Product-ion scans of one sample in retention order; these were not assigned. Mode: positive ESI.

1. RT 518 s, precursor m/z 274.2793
(190.8985 999), (254.9219 790), (215.0992 767), (178.9836 755), (230.0949 581), (216.1181 569)

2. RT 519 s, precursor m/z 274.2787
(239.1283 999), (231.1360 779), (255.2176 705)

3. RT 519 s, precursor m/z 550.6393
(298.3567 999), (419.2780 853), (547.2112 707), (237.1354 682), (173.9989 658), (338.2047 617), (547.5649 520), (485.6839 487), (282.2731 447), (547.1172 430), (269.0025 422), (345.1543 349), (548.4630 219), (307.7685 106)

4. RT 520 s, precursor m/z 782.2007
(782.1899 999), (374.1011 126), (358.0592 107), (373.0927 102), (359.0159 100), (309.1023 95), (372.0999 88), (779.2143 86), (299.0653 80), (779.4874 80), (356.0871 77), (445.1172 74), (670.3457 74), (430.0832 72), (522.1478 72), (274.9949 71), (300.0742 67), (223.0633 67)

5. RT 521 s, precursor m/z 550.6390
(550.6317 999), (217.1981 201), (283.2791 200), (168.0424 170), (124.0867 161), (211.9625 156), (184.0201 151), (282.2822 139), (299.3647 118), (369.7782 118), (381.1940 118), (385.2401 114), (489.3285 108), (296.3374 106), (312.3177 99), (380.1489 92), (535.5411 80), (189.0062 76)

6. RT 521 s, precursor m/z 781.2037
(355.0772 999), (447.1046 848), (342.0119 725), (601.4991 591), (167.0553 564), (145.1015 510), (430.1035 510), (432.0957 510), (559.1138 494), (431.0874 478), (371.1028 473), (356.0716 462), (446.1036 457), (327.1297 451), (284.9818 446), (373.0989 446), (374.0916 446), (493.2406 446)

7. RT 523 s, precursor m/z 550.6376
(550.6294 999), (215.9987 139), (184.8857 130), (191.9014 130), (539.4849 130), (282.2721 123), (193.0817 112), (278.2396 110), (284.2439 110), (298.3518 110), (295.9001 102), (402.7299 88), (123.0557 86), (547.2515 83), (199.0642 69), (264.9274 69), (531.8753 45), (548.4216 42)

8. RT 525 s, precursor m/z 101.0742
(101.0711 999), (92.1456 41)

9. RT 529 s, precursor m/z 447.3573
(168.0365 999), (133.1079 913), (445.2375 881), (445.3431 747), (170.9916 692), (366.9532 653), (150.0203 629), (149.0261 614), (154.0846 543), (265.1478 464), (141.1595 425), (160.1262 425), (242.8416 417), (273.9096 378), (445.2745 252)

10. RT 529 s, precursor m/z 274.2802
(274.2773 999), (95.0829 115), (216.1782 47)

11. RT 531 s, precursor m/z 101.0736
(101.0734 999), (100.0798 105)

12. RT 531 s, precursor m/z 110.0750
(110.0732 999), (109.0767 216)

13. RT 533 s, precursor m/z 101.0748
(101.0742 999), (100.0936 189), (100.2150 44)

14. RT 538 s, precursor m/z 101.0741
(101.0739 999), (100.1119 383), (100.0823 208)

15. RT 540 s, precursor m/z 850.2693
(355.0714 999), (808.0052 580), (371.0995 461), (445.1223 461), (299.0693 455), (359.0301 422), (356.0693 339), (281.0508 320), (429.0902 316), (357.0670 261), (373.0984 257), (223.0637 215), (225.0422 205), (372.0950 184), (282.0501 157), (341.0054 155), (430.1023 151), (415.0232 133)

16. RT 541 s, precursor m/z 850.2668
(371.1001 999), (355.0681 669), (807.9952 500), (281.0538 435), (372.1033 281), (519.1406 254), (356.0804 241), (359.0302 240), (285.0104 217), (341.0197 211), (445.1260 209), (430.0883 203), (149.0466 193), (373.0861 176), (815.2026 172), (268.9903 160), (521.1448 144), (577.1072 143)

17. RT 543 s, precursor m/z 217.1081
(217.1054 999), (173.9899 281), (150.0679 71), (201.1065 66), (188.1302 57), (156.0731 52), (184.0231 23)

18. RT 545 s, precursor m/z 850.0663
(807.9955 999), (355.0693 448), (733.5685 371), (385.7441 327), (141.0899 301), (371.0995 298), (764.3571 291), (255.0653 275), (472.7762 263), (291.2252 259), (392.2220 247), (408.8338 243), (409.1848 240), (254.9738 234), (352.9892 224), (368.9684 221), (832.8475 221), (223.0659 218)

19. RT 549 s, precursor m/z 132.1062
(132.1051 999), (86.0971 736), (115.9635 163)

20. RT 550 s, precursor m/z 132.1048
(132.1017 999), (86.0994 420), (99.5207 121), (87.1005 87)

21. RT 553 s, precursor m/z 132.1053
(132.1030 999), (86.0977 851), (98.0491 54)

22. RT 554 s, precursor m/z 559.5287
(559.5230 999), (269.2303 118), (369.3456 118), (237.9877 113), (499.1689 106), (235.0864 88), (250.1700 81), (557.4939 80), (385.1711 69), (544.5075 60), (375.0802 59), (518.9910 55), (399.7839 49), (147.0592 39), (202.8685 39), (420.9813 35), (395.0716 24)

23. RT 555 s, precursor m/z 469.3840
(469.3846 999), (349.8780 184), (415.0163 160), (263.1467 144), (283.1201 128), (308.8184 126), (418.3017 124), (343.0919 120), (135.0536 115), (412.1916 106), (431.8968 104), (298.8332 102), (216.0027 100), (383.1982 97), (341.1107 91), (323.1402 86), (310.1937 78), (467.2504 78)

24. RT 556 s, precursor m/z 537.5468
(282.2811 999), (321.2112 466), (158.9615 441), (268.0028 356), (299.2994 352), (175.0138 331), (382.2373 331), (413.2599 320), (281.3007 316), (211.0463 306), (283.2857 302), (291.1134 288), (254.8263 281), (81.0740 277), (267.1458 277), (325.1739 263), (350.9849 260), (200.8641 256)

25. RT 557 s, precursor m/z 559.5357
(215.9941 999), (503.5375 851), (171.1051 796), (82.9484 765), (195.0976 749), (110.0681 671), (198.8630 648), (321.2419 640), (373.1299 616), (518.9845 616), (173.0212 578), (226.0056 554), (475.0813 554), (237.1457 539), (269.1362 515), (333.9234 476), (405.1916 476), (443.1538 476)

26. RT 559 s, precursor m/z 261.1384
(222.1155 999), (163.1467 896), (203.0290 855), (259.1644 762), (111.0692 711)

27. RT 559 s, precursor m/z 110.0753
(110.0728 999), (109.0768 171)

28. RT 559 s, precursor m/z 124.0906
(124.0886 999), (105.9542 15)

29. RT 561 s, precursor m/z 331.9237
(209.1200 999), (291.0883 812), (216.0113 676)

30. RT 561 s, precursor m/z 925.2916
(922.0084 999), (371.1045 440), (923.0027 368), (355.0673 273), (445.1136 253), (359.0289 190), (356.0595 175), (446.1231 159), (267.0034 156), (519.1423 137), (299.0561 118), (429.0892 117), (167.0520 112), (789.9794 112), (430.0981 102), (372.1030 96), (373.0858 92), (431.0889 85)

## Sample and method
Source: Homo sapiens
Acquired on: maXis
Preparation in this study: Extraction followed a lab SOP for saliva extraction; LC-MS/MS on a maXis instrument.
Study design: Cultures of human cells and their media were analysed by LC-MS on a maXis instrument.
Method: maXis
Material: cell culture
Title: Human cell cultures
Tags: cell cultures, media
